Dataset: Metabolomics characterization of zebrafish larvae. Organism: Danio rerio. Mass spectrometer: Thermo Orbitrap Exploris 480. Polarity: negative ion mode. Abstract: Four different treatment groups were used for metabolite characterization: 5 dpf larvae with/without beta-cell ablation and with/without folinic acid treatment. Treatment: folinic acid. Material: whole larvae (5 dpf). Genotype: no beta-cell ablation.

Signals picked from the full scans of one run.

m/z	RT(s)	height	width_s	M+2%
870.577	357	5.0e4	27	-
202.091	357	4.9e4	5	-
313.239	358	6.0e4	27	-
265.075	358	2.4e5	129	-
79.030	359	5.2e5	20	-
236.043	359	2.0e5	12	-
248.060	359	8.9e4	48	-
140.010	359	5.7e4	21	-
720.497	360	5.1e4	31	-
116.929	361	3.7e5	8	-
165.023	361	1.2e5	87	-
114.936	361	5.2e4	27	-
848.564	361	4.8e5	35	-
114.031	361	1.2e5	13	-
103.015	361	1.2e5	23	-
158.034	361	7.0e4	12	-
193.013	361	5.0e4	14	-
158.040	362	1.5e5	18	-
243.081	362	5.5e4	12	-
865.579	363	1.1e5	40	-
851.563	363	2.9e5	29	-
746.513	363	7.6e4	32	-
788.522	363	6.4e4	30	-
762.508	364	4.8e5	34	-
849.567	364	1.6e5	36	-
141.020	364	7.3e4	33	-
799.559	365	5.5e4	32	-
182.997	366	1.0e5	5	-
221.801	366	6.1e4	18	-
274.112	367	2.0e5	9	-
223.798	367	7.5e4	14	-
243.124	367	7.0e4	10	-
251.059	367	3.9e5	43	-
99.009	367	2.2e5	28	-
271.023	367	1.1e5	14	-
852.566	367	1.0e5	27	-
287.036	367	6.7e4	26	-
840.530	367	5.3e4	18	-
97.030	367	5.1e4	26	-
850.560	368	5.1e5	20	-
112.986	368	3.0e5	16	-
238.996	368	3.0e5	14	-
139.985	368	2.4e5	8	-
864.576	368	2.3e5	41	-
253.012	368	1.7e5	15	-
222.100	368	1.4e5	16	-
347.135	368	9.9e4	4	-
231.088	368	9.4e4	6	-
199.025	368	6.2e4	20	-
241.030	368	4.9e4	18	-
229.156	369	4.2e5	12	-
254.991	369	8.5e4	16	-
255.009	369	6.0e4	15	-
292.086	369	5.7e4	5	-
202.091	369	5.6e4	6	-
330.085	369	5.0e4	3	-
223.002	369	4.9e4	13	-
210.044	369	1.4e5	4	-
109.986	369	1.1e5	62	-
158.082	369	1.0e5	5	-
231.124	369	7.4e4	6	-
741.902	369	6.7e4	4	-
176.039	370	1.5e5	38	-
237.044	370	5.5e4	3	-
326.074	371	5.0e5	4	9
168.060	371	4.4e5	5	-
264.107	371	3.5e5	4	-
296.100	371	2.4e5	5	-
244.100	371	1.5e5	5	-
229.108	371	1.5e5	7	-
212.050	371	1.4e5	6	-
266.104	371	1.2e5	4	-
201.088	371	1.1e5	7	-
359.125	371	6.7e4	3	-
217.072	371	6.3e4	7	-
436.146	371	6.1e4	3	-
159.066	371	5.9e4	4	-
392.120	371	5.8e4	3	-
318.029	372	5.3e5	5	-
205.035	372	3.4e5	10	-
226.124	372	2.8e5	4	-
537.234	372	2.6e5	3	-
281.099	372	2.0e5	4	-
446.238	372	1.6e5	3	-
539.250	372	1.5e5	5	-
219.101	372	1.4e5	3	-
457.268	372	1.2e5	3	-
321.109	372	1.1e5	5	-
300.040	372	1.0e5	5	-
230.135	372	9.8e4	4	-
339.166	372	8.2e4	3	-
445.136	372	8.1e4	3	-
225.120	372	6.8e4	3	-
153.099	372	6.8e4	4	-
291.126	372	5.5e4	3	-
334.134	372	5.4e4	4	-
215.997	372	4.2e5	4	-
295.140	372	3.7e5	4	-
341.037	372	3.2e5	3	-
565.200	372	3.2e5	3	-
284.125	372	2.7e5	4	-
200.986	372	2.5e5	5	-
251.114	372	2.4e5	4	-
88.040	372	2.3e5	5	-
212.023	372	2.1e5	4	-
353.162	372	2.0e5	4	-
207.088	372	2.0e5	3	-
305.018	372	1.8e5	4	-
627.375	372	1.5e5	5	-
146.082	372	1.5e5	4	-
404.138	372	1.5e5	5	-
236.035	372	1.5e5	3	-
328.151	372	1.2e5	3	-
328.056	372	1.2e5	5	-
180.082	372	1.1e5	8	-
364.118	372	9.4e4	3	-
276.091	372	7.8e4	4	-
625.359	372	7.7e4	9	-
575.226	372	7.5e4	3	-
217.108	372	6.0e4	9	-
322.060	372	5.7e4	3	-
287.143	372	5.4e4	6	-
322.077	372	4.8e4	4	-
263.104	372	4.8e4	3	-
152.996	373	3.3e5	5	-
95.025	373	3.2e5	14	-
403.162	373	2.9e5	5	-
287.125	373	2.8e5	4	-
119.035	373	2.7e5	5	-
328.045	373	2.5e5	5	-
167.079	373	2.3e5	4	-
278.071	373	2.3e5	7	-
216.999	373	2.1e5	5	-
385.572	373	1.9e5	5	-
221.067	373	1.8e5	6	-
362.084	373	1.6e5	5	-
156.006	373	1.6e5	5	-
231.099	373	1.5e5	3	-
174.077	373	1.4e5	5	-
282.084	373	1.2e5	4	-
215.056	373	1.1e5	5	-
150.994	373	1.0e5	4	-
385.070	373	1.0e5	3	-
379.172	373	9.7e4	3	-
237.055	373	9.3e4	4	-
196.029	373	8.7e4	3	-
414.076	373	7.1e4	3	-
414.138	373	6.3e4	5	-
96.960	373	5.9e4	7	-
352.154	373	5.6e4	3	-
481.749	373	5.1e4	12	-
369.178	374	5.4e5	4	-
145.014	374	4.5e5	5	-
693.185	374	3.4e5	4	-
168.981	374	2.8e5	4	-
116.035	374	2.6e5	5	-
154.966	374	2.4e5	4	-
529.129	374	2.4e5	3	-
154.044	374	2.3e5	4	-
147.030	374	2.3e5	5	-
169.081	374	2.3e5	4	-
446.015	374	2.2e5	5	-
187.073	374	2.2e5	4	-
198.034	374	2.1e5	5	-
163.061	374	1.8e5	4	-
242.187	374	1.8e5	9	-
159.030	374	1.6e5	4	-
137.036	374	1.4e5	4	-
342.060	374	1.4e5	4	-
316.042	374	1.4e5	3	-
209.013	374	1.4e5	5	-
214.029	374	1.4e5	4	-
538.116	374	1.2e5	4	-
267.073	374	1.2e5	4	-
130.051	374	1.2e5	5	-
144.006	374	1.1e5	3	-
316.069	374	1.1e5	3	-
142.051	374	9.8e4	5	-
314.056	374	8.6e4	3	-
74.025	374	8.5e4	4	-
170.991	374	8.0e4	3	-
176.056	374	7.2e4	5	-
311.089	374	6.9e4	3	-
288.098	374	6.5e4	3	-
244.999	374	6.2e4	3	-
482.254	374	5.7e4	14	-
418.137	374	5.5e4	14	-
180.067	374	5.4e4	12	-
154.062	374	4.9e4	12	-
143.035	374	4.8e4	12	-
183.029	374	5.0e5	5	-
305.045	374	4.6e5	5	-
215.104	374	3.3e5	5	-
102.020	374	3.2e5	5	-
171.030	374	2.7e5	5	-
211.001	374	2.6e5	4	-
75.009	374	2.4e5	5	-
96.020	374	2.3e5	5	-
216.018	374	1.7e5	3	-
290.034	374	1.4e5	5	-
77.016	374	1.2e5	4	-
293.081	374	1.1e5	4	-
455.130	374	1.1e5	4	-
171.041	374	8.3e4	4	-
144.067	374	8.3e4	3	-
702.258	374	8.0e4	3	-
492.110	374	7.4e4	3	-
397.246	374	7.3e4	4	-
446.097	374	7.1e4	3	-
169.014	374	7.0e4	5	-
203.964	374	6.9e4	3	-
242.078	374	6.6e4	6	-
551.111	374	5.9e4	3	-
266.070	374	5.7e4	6	-
317.073	375	4.7e5	5	-
217.083	375	3.3e5	5	-
111.009	375	2.8e5	8	-
179.056	375	2.4e5	5	-
165.005	375	2.1e5	5	-
300.193	375	1.9e5	4	-
199.073	375	1.8e5	5	-
387.054	375	1.8e5	4	-
538.202	375	1.6e5	3	-
544.128	375	1.5e5	3	-
365.071	375	1.3e5	3	-
134.036	375	1.3e5	6	-
370.120	375	1.0e5	6	-
225.088	375	9.3e4	5	-
340.224	375	9.1e4	5	-
481.246	375	8.4e4	12	-
192.052	375	7.9e4	4	-
185.082	375	6.9e4	11	-
588.143	375	6.4e4	4	-
166.013	375	6.3e4	5	-
306.040	375	6.1e4	3	-
162.023	375	6.1e4	14	-
175.061	375	6.0e4	5	-
414.236	375	5.9e4	3	-
261.109	375	5.9e4	3	-
314.209	375	5.6e4	4	-
112.015	375	5.5e4	7	-
158.939	375	5.0e4	22	-
179.029	376	5.8e5	7	-
85.030	376	3.0e5	14	-
297.090	376	2.3e5	4	-
259.013	376	2.0e5	5	-
250.058	376	2.0e5	5	-
167.061	376	1.7e5	5	-
221.093	376	1.6e5	3	-
178.026	376	1.6e5	6	-
247.112	376	1.4e5	4	-
391.139	376	1.1e5	5	-
163.025	376	8.4e4	8	-
189.040	376	8.4e4	5	-
250.019	376	8.2e4	3	-
429.091	376	7.9e4	4	-
330.204	376	7.8e4	4	-
317.231	376	7.7e4	3	-
342.120	376	7.1e4	4	-
302.212	376	7.1e4	7	-
138.020	376	6.5e4	3	-
326.054	376	6.5e4	4	-
194.049	376	6.4e4	4	-
506.262	376	5.6e4	3	-
343.123	376	3.3e5	5	-
279.135	376	1.7e5	4	-
261.028	376	1.3e5	5	-
119.026	376	9.8e4	3	-
350.110	376	7.1e4	7	-
236.060	376	5.9e4	3	-
762.944	376	5.8e4	3	-
245.971	376	5.3e4	3	-
95.025	377	2.6e5	8	-
244.015	377	2.6e5	5	-
317.126	377	2.4e5	3	-
199.038	377	2.1e5	5	-
251.104	377	2.1e5	5	-
474.236	377	8.8e4	3	-
734.913	377	6.8e4	3	-
395.115	377	5.7e4	3	-
108.029	377	5.0e4	12	-
720.897	378	4.0e5	4	-
215.140	378	2.2e5	3	-
180.053	378	2.0e5	14	-
96.970	378	1.9e5	27	-
385.246	378	1.7e5	4	-
134.049	378	1.3e5	4	-
344.040	378	1.3e5	12	-
162.893	378	9.2e4	22	-
316.188	378	9.1e4	4	-
257.078	378	5.9e4	3	-
255.089	378	5.3e4	7	-
178.053	378	5.0e5	5	-
242.034	378	4.6e5	5	-
227.961	378	2.1e5	5	-
121.027	378	1.3e5	4	-
320.062	378	1.3e5	5	-
388.091	378	9.2e4	5	-
292.130	378	8.8e4	4	-
195.061	378	8.1e4	6	-
227.168	378	6.7e4	3	-
177.050	378	5.7e4	5	-
256.109	379	1.1e5	4	-
272.057	379	1.1e5	5	-
290.115	379	6.8e4	5	-
160.043	379	6.4e4	5	-
272.162	380	3.8e5	4	-
104.025	380	2.0e5	9	-
210.104	380	1.4e5	3	-
728.894	380	1.3e5	5	-
229.083	380	1.1e5	5	-
200.024	380	6.0e4	3	-
253.110	380	5.9e4	4	-
159.894	380	5.9e4	20	-
255.009	380	5.0e4	15	-
373.078	380	2.7e5	17	-
729.901	380	1.2e5	5	-
308.138	380	7.7e4	3	-
215.093	380	5.2e4	8	-
203.056	381	4.3e5	18	-
247.094	381	3.1e5	6	-
252.074	381	3.0e5	10	-
405.104	381	2.6e5	14	-
387.135	381	2.2e5	5	-
189.020	381	1.5e5	11	-
206.094	381	1.3e5	8	-
304.034	381	1.1e5	14	-
287.052	381	1.1e5	7	-
240.993	381	1.1e5	14	-
341.054	381	7.8e4	12	-
232.925	381	7.5e4	11	-
401.183	381	6.5e4	5	-
174.947	381	5.6e4	14	-
278.115	381	5.2e4	5	-
339.075	382	1.3e5	14	-
887.450	382	9.9e4	6	-
99.009	382	1.9e5	4	-
271.023	382	8.2e4	12	-
178.991	382	5.6e4	12	-
260.104	383	4.5e5	5	-
103.022	383	3.8e5	10	-
441.080	383	2.5e5	10	32
161.046	383	2.2e5	18	-
305.081	383	2.2e5	7	-
197.022	383	1.1e5	6	-
357.086	383	9.1e4	12	-
221.958	383	9.0e4	8	-
75.036	383	7.6e4	8	-
219.955	383	7.1e4	8	-
527.144	383	5.4e4	10	-
261.041	383	5.0e4	8	-
265.055	384	4.8e5	10	-
281.029	384	4.9e4	8	-
121.037	384	2.7e5	9	-
325.060	384	2.0e5	14	-
103.015	384	1.3e5	5	-
121.040	384	1.1e5	10	-
287.036	384	6.2e4	12	-
218.964	384	5.9e4	12	-
73.030	384	4.9e4	11	-
231.135	385	3.5e5	8	-
297.090	385	2.0e5	6	-
319.097	385	1.2e5	6	-
179.038	385	1.1e5	38	-
194.906	385	9.8e4	11	-
283.069	385	8.7e4	6	-
264.051	385	7.8e4	8	-
235.109	385	5.0e4	5	-
201.125	386	3.4e5	5	-
203.067	386	3.2e5	5	-
134.895	386	3.1e5	14	-
280.086	386	2.1e5	5	-
223.028	386	1.4e5	5	-
136.892	386	1.3e5	12	-
147.959	386	1.3e5	141	-
203.036	386	5.9e4	7	-
146.035	386	5.4e4	8	-
502.157	386	5.3e4	7	-
212.149	386	5.0e4	5	-
124.002	386	1.7e5	63	-
173.057	386	8.1e4	5	-
99.009	387	1.7e5	5	-
132.868	388	4.0e5	7	-
134.865	388	3.0e5	7	-
217.003	388	1.7e5	18	-
221.800	388	1.1e5	6	-
188.972	388	7.5e4	19	-
244.130	388	6.7e4	11	-
114.936	388	5.8e4	5	-
88.004	389	4.1e5	6	-
187.072	389	3.0e5	9	-
202.987	389	1.6e5	33	-
196.090	389	1.6e5	10	-
300.135	389	1.4e5	14	-
225.796	389	7.7e4	5	-
211.002	389	5.7e4	11	-
276.078	390	4.2e5	7	-
281.095	390	3.1e5	9	-
136.863	390	1.2e5	7	-
223.798	390	1.2e5	6	-
